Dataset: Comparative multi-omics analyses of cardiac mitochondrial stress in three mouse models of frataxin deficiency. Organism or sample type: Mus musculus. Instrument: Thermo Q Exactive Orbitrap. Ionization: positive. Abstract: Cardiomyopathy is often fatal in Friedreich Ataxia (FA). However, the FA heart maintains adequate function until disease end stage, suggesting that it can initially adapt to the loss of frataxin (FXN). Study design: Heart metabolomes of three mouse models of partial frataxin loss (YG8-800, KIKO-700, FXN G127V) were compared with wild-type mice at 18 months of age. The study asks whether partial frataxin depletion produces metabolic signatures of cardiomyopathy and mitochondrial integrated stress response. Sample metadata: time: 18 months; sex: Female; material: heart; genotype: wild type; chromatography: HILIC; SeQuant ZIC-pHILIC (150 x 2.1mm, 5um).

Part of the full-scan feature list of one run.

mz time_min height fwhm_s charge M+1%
89.079 2.61 9.2e5 12 1 5
171.149 2.70 2.3e6 13 - -
218.211 2.70 6.7e5 13 1 11
195.123 2.72 5.8e6 8 1 9
240.180 2.72 4.2e6 8 1 11
217.105 2.72 1.3e6 8 1 9
212.149 2.72 9.8e5 8 1 8
316.248 2.74 5.4e5 16 1 17
114.066 2.76 4.3e6 21 - -
138.091 2.78 5.1e5 9 1 8
226.084 2.81 6.2e5 8 1 8
90.055 2.92 1.4e6 4 - -
146.081 2.92 7.6e5 9 1 6
218.102 2.92 5.3e5 9 1 10
244.191 2.94 4.7e5 6 1 16
90.055 2.96 1.2e7 6 1 3
288.217 2.96 4.7e6 6 1 16
151.096 2.96 2.1e6 6 1 6
168.123 2.96 8.4e5 6 1 6
131.082 2.96 7.5e5 10 1 6
196.154 2.96 5.2e5 6 1 9
173.078 2.96 4.9e5 6 - -
247.166 2.98 3.5e6 9 1 14
332.243 2.98 7.1e5 8 1 15
274.201 2.98 6.5e5 6 1 15
286.201 2.98 5.0e5 8 1 18
124.087 3.00 1.1e6 10 1 7
330.227 3.00 7.8e5 9 1 19
171.149 3.13 2.2e6 7 - -
298.097 3.20 6.0e5 31 1 11
171.149 3.30 2.4e6 14 - -
338.051 3.30 8.1e5 36 - -
130.159 3.30 7.8e5 143 - -
260.186 3.33 4.7e6 45 1 14
123.055 3.41 3.4e7 26 1 7
176.092 3.52 9.9e5 24 1 8
114.066 3.54 4.2e6 37 - -
158.081 3.54 1.5e6 13 1 8
114.091 3.58 1.4e6 64 - -
146.081 3.63 1.4e7 19 1 7
153.066 3.67 8.3e5 25 1 7
83.060 3.84 4.2e6 8 - -
171.149 3.91 2.2e6 5 - -
81.045 4.10 2.0e6 82 - -
114.066 4.13 3.9e6 17 - -
171.149 4.13 2.2e6 16 - -
158.081 4.34 2.0e6 34 1 8
176.092 4.36 4.3e6 34 1 7
132.066 4.36 5.5e5 34 - -
171.149 4.41 2.5e6 21 - -
246.170 4.52 3.3e6 40 1 12
302.196 4.52 5.1e5 45 1 17
104.107 4.54 5.2e5 27 - -
247.166 4.69 1.5e6 150 1 13
114.066 4.71 3.9e6 34 - -
130.159 4.73 1.8e6 18 1 9
171.149 4.75 2.2e6 5 - -
135.084 4.75 7.4e5 17 1 12
134.081 4.77 1.5e7 17 1 0
116.071 4.77 8.6e5 18 1 5
130.159 4.82 1.9e6 9 - -
136.062 4.82 1.5e6 9 - -
244.154 4.82 1.4e6 22 1 14
280.175 4.90 5.4e5 18 1 11
171.149 4.92 2.2e6 13 - -
257.099 4.95 9.5e5 18 1 11
217.107 4.95 5.3e5 17 1 11
252.144 4.95 4.7e5 15 - -
235.117 4.95 4.6e5 15 1 11
150.112 4.97 1.7e6 6 - -
240.102 4.99 2.7e6 20 1 16
208.100 5.01 3.2e7 18 1 9
230.082 5.01 2.4e6 22 1 8
225.127 5.01 6.7e5 18 1 9
126.022 5.03 1.2e6 19 - -
415.193 5.03 8.6e5 13 1 19
253.158 5.03 4.8e5 16 1 14
271.108 5.09 4.7e5 18 1 11
150.112 5.11 4.4e6 11 1 7
475.197 5.18 5.3e5 10 1 20
114.091 5.20 1.4e6 60 - -
232.154 5.26 6.0e7 21 1 12
254.136 5.26 4.9e5 20 - -
114.091 5.28 1.3e6 5 - -
160.133 5.32 1.1e6 16 1 8
269.101 5.34 1.7e6 21 - -
268.116 5.34 9.5e5 21 1 11
83.060 5.36 7.7e6 15 - -
268.104 5.38 1.4e8 20 1 11
122.081 5.38 2.2e6 204 - -
186.074 5.38 9.3e5 17 1 8
164.092 5.38 5.3e5 15 1 9
290.086 5.40 1.1e6 15 - -
234.077 5.42 5.2e5 16 1 11
83.060 5.44 6.6e6 14 - -
279.155 5.44 7.6e5 18 1 14
171.149 5.46 2.3e6 15 - -
230.139 5.46 1.1e6 16 1 11
114.091 5.52 1.3e6 48 - -
136.062 5.54 1.6e7 26 1 6
123.055 5.54 2.8e6 52 - -
274.089 5.54 1.5e6 10 1 8
82.053 5.59 5.0e5 58 1 9
276.180 5.61 4.2e6 15 1 14
81.045 5.61 1.9e6 43 - -
236.164 5.65 6.5e5 22 1 17
180.138 5.65 6.2e5 42 - -
171.149 5.69 2.2e6 13 - -
165.051 5.69 9.7e5 51 - -
114.066 5.80 2.1e7 15 1 5
227.125 5.80 1.9e6 12 1 8
172.119 5.80 1.0e6 13 1 6
95.060 5.80 7.4e5 33 - -
165.051 5.82 1.1e6 6 - -
136.048 5.82 9.5e5 17 1 4
210.134 5.84 2.3e6 15 1 9
230.139 5.93 6.7e5 17 1 13
175.144 5.93 5.4e5 15 1 8
165.051 5.99 1.1e6 28 - -
218.139 6.01 4.7e7 14 1 11
146.118 6.06 1.1e7 16 1 0
158.118 6.06 9.5e6 14 1 9
216.171 6.06 9.8e5 13 1 13
147.121 6.06 7.6e5 16 1 6
83.060 6.08 6.2e6 37 - -
241.154 6.12 6.5e6 19 1 12
229.164 6.18 9.8e5 15 1 10
83.060 6.20 6.6e6 9 - -
122.081 6.20 2.8e6 86 - -
95.060 6.20 6.0e5 9 - -
229.155 6.22 1.4e8 16 1 12
251.136 6.22 2.1e6 13 1 10
457.302 6.22 2.0e6 9 1 25
230.152 6.22 1.1e6 15 - -
229.166 6.31 9.8e5 16 - -
118.086 6.31 7.3e5 10 - -
276.180 6.33 1.8e6 15 1 17
137.046 6.35 2.1e7 18 1 5
200.054 6.35 1.4e6 18 1 9
159.028 6.37 5.4e6 18 1 5
295.066 6.37 9.4e5 14 1 10
175.002 6.37 5.9e5 17 1 7
95.060 6.39 6.4e5 285 - -
241.061 6.52 8.6e5 22 1 7
174.160 6.54 1.6e6 17 1 8
200.034 6.56 1.4e6 20 1 6
144.102 6.58 1.8e7 6 - -
123.055 6.58 2.6e6 34 - -
114.091 6.58 1.3e6 44 - -
83.060 6.65 5.1e6 8 - -
202.155 6.65 2.4e6 14 1 10
145.105 6.65 2.0e6 14 1 3
144.102 6.67 2.5e7 9 1 0
76.076 6.71 2.7e6 6 - -
162.076 6.71 8.1e5 13 1 8
262.165 6.73 6.4e6 11 1 12
219.170 6.73 1.7e6 9 1 10
118.086 6.73 9.1e5 31 - -
194.102 6.73 4.8e5 13 1 10
120.081 6.77 6.0e6 14 1 9
166.086 6.80 1.9e7 14 1 9
76.076 6.80 3.8e6 10 1 4
215.139 6.80 9.3e5 45 1 13
151.144 6.82 7.9e6 8 1 7
279.191 6.90 5.2e5 9 - -
133.105 6.92 9.2e5 6 - -
204.139 6.92 6.6e5 17 - -
83.060 6.94 6.4e6 31 - -
81.045 6.94 1.7e6 19 - -
205.121 6.94 1.6e6 10 - -
204.110 6.94 1.6e6 15 1 16
114.091 6.94 1.3e6 10 - -
204.123 6.98 4.5e8 16 1 10
407.239 6.98 1.2e7 11 1 18
86.096 6.98 1.7e6 7 - -
144.102 6.98 1.2e6 12 - -
173.128 6.98 5.6e5 15 - -
226.105 7.00 4.9e6 16 1 10
432.270 7.00 8.1e5 15 - -
145.050 7.00 7.3e5 17 1 5
343.117 7.00 5.4e5 14 1 9
132.102 7.02 2.1e7 15 1 6
204.115 7.02 3.0e6 16 - -
171.149 7.02 2.3e6 103 - -
85.028 7.04 8.0e5 15 - -
122.081 7.07 3.0e6 17 - -
321.202 7.09 2.0e6 9 1 15
186.113 7.13 5.4e5 15 1 10
257.147 7.17 7.5e5 11 1 12
118.086 7.19 7.2e7 14 1 0
119.090 7.19 4.1e6 14 1 3
140.068 7.19 2.0e6 12 1 6
196.133 7.19 7.5e5 34 - -
220.118 7.21 8.6e6 11 1 9
559.151 7.21 2.1e6 12 1 21
242.100 7.21 1.7e6 11 1 10
537.169 7.21 1.6e6 12 1 27
137.046 7.23 2.9e7 15 1 5
269.088 7.23 1.2e7 16 1 11
218.139 7.23 8.4e5 12 1 10
118.091 7.23 4.9e5 14 1 14
176.139 7.25 5.4e6 15 1 7
291.070 7.29 7.4e6 19 1 11
123.055 7.29 2.6e6 11 - -
332.096 7.29 1.5e6 16 - -
114.091 7.29 1.5e6 10 - -
307.044 7.29 1.0e6 17 1 11
248.149 7.35 8.6e7 14 1 12
83.060 7.37 5.8e6 22 - -
86.096 7.37 1.1e6 14 1 6
270.131 7.37 5.3e5 14 1 15
123.055 7.39 2.4e6 27 - -
176.128 7.44 9.0e6 13 1 8
165.051 7.44 2.0e6 54 - -
138.055 7.54 4.1e6 10 - -
165.051 7.54 2.2e6 10 - -
138.055 7.63 4.8e6 8 1 7
171.149 7.65 2.1e6 11 - -
166.086 7.67 2.2e6 14 1 9
150.058 7.69 4.9e6 5 - -
292.175 7.71 5.9e5 13 1 13
114.091 7.73 1.2e6 10 - -
205.097 7.75 4.1e6 15 1 12
194.102 7.75 9.3e5 14 1 8
244.093 7.77 3.1e6 15 1 9
188.071 7.77 2.9e6 15 1 11
165.051 7.77 2.4e6 34 - -
112.051 7.77 1.8e6 15 1 5
266.075 7.77 1.7e6 13 1 10
302.146 7.77 4.7e5 13 1 13
150.058 7.80 1.1e7 11 1 5
171.149 7.80 2.1e6 40 - -
83.060 7.82 5.2e6 10 - -
114.066 7.82 3.3e6 9 - -
133.032 7.82 1.1e6 13 1 4
180.033 7.82 6.9e5 15 - -
83.060 7.92 4.2e6 5 - -
74.096 8.01 1.0e6 143 - -
196.097 8.03 1.2e6 12 1 11
83.060 8.07 4.7e6 11 - -
104.071 8.07 1.4e6 25 1 4
120.102 8.07 4.7e5 18 1 6
130.086 8.11 1.7e6 15 1 6
148.097 8.11 4.7e5 16 1 7
166.107 8.19 5.7e5 17 1 7
123.055 8.25 2.4e6 40 - -
184.064 8.27 9.7e5 13 1 5
176.128 8.29 8.4e5 26 1 8
158.165 8.29 6.3e5 52 1 10
118.086 8.35 1.3e7 15 1 6
114.066 8.35 3.2e6 34 - -
102.128 8.35 1.6e6 197 - -
146.165 8.35 8.2e5 55 - -
72.081 8.35 6.8e5 13 1 6
124.087 8.35 5.5e5 38 - -
241.155 8.37 6.4e6 13 1 13
170.092 8.37 2.6e6 10 1 9
104.107 8.39 5.9e6 4 - -
165.051 8.39 2.7e6 13 - -
160.097 8.39 1.9e6 12 1 6
117.074 8.39 1.4e6 10 1 6
205.118 8.39 4.7e5 11 1 8
116.071 8.41 2.4e7 12 1 0
306.081 8.41 8.1e5 11 1 10
284.099 8.41 6.7e5 16 1 13
168.102 8.41 5.6e5 17 1 9
255.065 8.41 5.1e5 13 1 11
152.057 8.43 5.6e5 15 1 6
114.091 8.45 1.4e6 37 - -
114.091 8.54 1.2e6 6 - -
182.032 8.54 6.1e5 176 - -
223.058 8.54 4.6e5 143 - -
104.107 8.56 3.3e7 17 1 6
83.060 8.58 4.8e6 15 - -
229.155 8.60 1.2e8 15 1 12
230.152 8.60 9.1e5 15 - -
200.023 8.60 6.9e5 90 - -
222.055 8.62 5.6e6 163 - -
206.077 8.62 1.9e6 103 1 4
241.049 8.62 1.8e6 85 - -
251.136 8.62 9.0e5 15 1 13
225.072 8.62 4.6e5 126 - -
160.133 8.64 3.7e6 6 - -
225.030 8.64 7.2e5 22 - -
140.002 8.66 8.3e5 168 - -
181.028 8.68 9.3e6 174 - -
165.051 8.68 3.0e6 70 1 5
222.005 8.68 8.1e5 91 1 10
114.066 8.74 3.1e6 21 - -
162.105 8.80 2.0e6 22 - -
301.107 8.80 7.7e5 17 1 11
160.126 8.82 1.2e6 17 - -
162.121 8.82 9.4e5 19 - -
161.130 8.82 6.8e5 16 - -
182.115 8.82 5.3e5 13 - -
162.101 8.82 4.5e5 15 - -
319.259 8.84 8.2e5 10 1 21
160.142 8.84 5.8e5 18 - -
162.112 8.86 2.8e8 21 1 8
122.081 8.86 7.9e7 5 - -
321.238 8.86 3.6e6 9 1 18
123.055 8.86 2.5e6 82 - -
184.094 8.86 2.3e6 15 1 8
163.110 8.86 1.1e6 19 - -
160.133 8.88 2.1e8 17 1 0
161.137 8.88 1.8e7 17 1 3
265.212 8.88 4.1e6 9 1 13
323.218 8.88 2.4e6 10 1 14
105.110 8.88 2.2e6 5 - -
263.233 8.88 7.2e5 7 - -
83.060 8.90 5.4e6 23 - -
162.103 8.90 7.8e5 22 - -
168.102 8.92 6.0e5 10 - -
104.107 8.96 8.8e7 10 1 0
146.118 8.96 1.4e7 17 1 8
105.110 8.96 5.1e6 10 1 2
122.075 8.96 1.3e6 18 - -
182.081 8.98 2.7e6 18 1 8
114.091 8.98 1.6e6 60 - -
302.052 8.98 6.7e5 29 - -
122.072 8.98 6.6e5 11 3 31
162.123 8.98 5.3e5 21 - -
124.085 9.00 4.1e6 7 1 6
122.076 9.00 3.2e6 15 - -
341.123 9.00 2.4e6 22 - -
118.086 9.00 1.6e6 21 - -
124.075 9.00 7.9e5 10 - -
122.085 9.02 5.0e6 18 - -
220.049 9.02 2.1e6 24 - -
122.074 9.02 1.7e6 12 3 12
122.088 9.02 1.4e6 11 - -
122.066 9.02 7.4e5 6 - -
104.109 9.02 6.5e5 8 - -
122.097 9.02 6.4e5 6 - -
265.124 9.04 1.1e6 21 - -
105.042 9.04 6.0e5 43 - -
104.071 9.06 1.7e7 17 1 5
83.060 9.06 4.4e6 46 - -
273.123 9.06 5.2e5 18 - -
122.081 9.08 6.9e8 18 1 0
123.084 9.08 3.2e7 18 1 2
204.072 9.08 2.0e6 23 - -
281.102 9.08 6.6e5 21 - -
325.145 9.08 5.8e5 22 - -
291.191 9.08 5.3e5 10 - -
261.076 9.10 3.7e6 22 1 11
148.078 9.10 7.2e5 23 - -
250.144 9.10 6.8e5 13 1 17
227.223 9.10 5.4e5 52 1 20
357.213 9.12 7.8e6 13 1 18
122.077 9.12 5.0e6 17 - -
251.141 9.12 2.5e6 15 - -
333.169 9.12 2.2e6 15 1 10
102.128 9.12 2.0e6 23 - -
88.112 9.12 1.5e6 5 - -
146.165 9.12 1.2e6 10 - -
144.063 9.12 5.9e5 15 - -
122.087 9.14 1.8e6 15 - -
242.031 9.14 8.0e5 23 - -
226.053 9.14 6.6e5 31 - -
204.123 9.14 6.4e5 45 1 13
139.018 9.14 5.7e5 23 - -
212.095 9.16 7.3e6 13 1 9
122.091 9.16 5.4e5 13 - -
195.032 9.18 5.8e5 32 - -
317.079 9.18 5.8e5 26 1 12
180.044 9.18 4.7e5 23 - -
170.092 9.20 3.5e6 12 1 11
132.102 9.20 7.8e5 72 - -
118.086 9.27 2.8e6 43 - -
158.165 9.27 1.1e6 45 - -
175.108 9.27 9.4e5 14 1 8
130.159 9.27 8.3e5 640 - -
86.096 9.27 7.7e5 20 1 7
215.223 9.27 7.3e5 49 - -
247.167 9.29 5.7e5 52 - -
255.155 9.31 5.2e5 15 1 10
194.102 9.37 9.7e5 15 1 8
176.128 9.41 4.3e6 14 1 9
126.103 9.41 3.7e6 20 1 6
284.134 9.41 1.3e6 22 1 11
106.086 9.52 1.1e6 20 - -
252.144 9.56 7.2e5 15 1 11
166.054 9.63 5.7e5 11 1 5
197.059 9.65 1.0e6 13 1 6
262.129 9.67 6.4e6 11 1 11
165.051 9.67 1.6e6 9 - -
210.097 9.69 5.0e5 10 - -
786.165 9.71 9.6e5 14 1 35
276.192 9.73 5.3e5 11 1 13
136.062 9.75 2.7e6 14 - -
133.074 9.75 1.5e6 4 - -
350.102 9.75 1.0e6 9 1 14
132.067 9.75 8.0e5 7 - -
280.092 9.77 2.8e6 9 1 10
542.232 9.79 5.1e5 6 - -
285.128 9.81 1.0e6 29 - -
416.197 9.81 5.2e5 28 - -
515.213 9.81 4.7e5 9 1 23
651.319 9.83 8.5e5 13 1 24
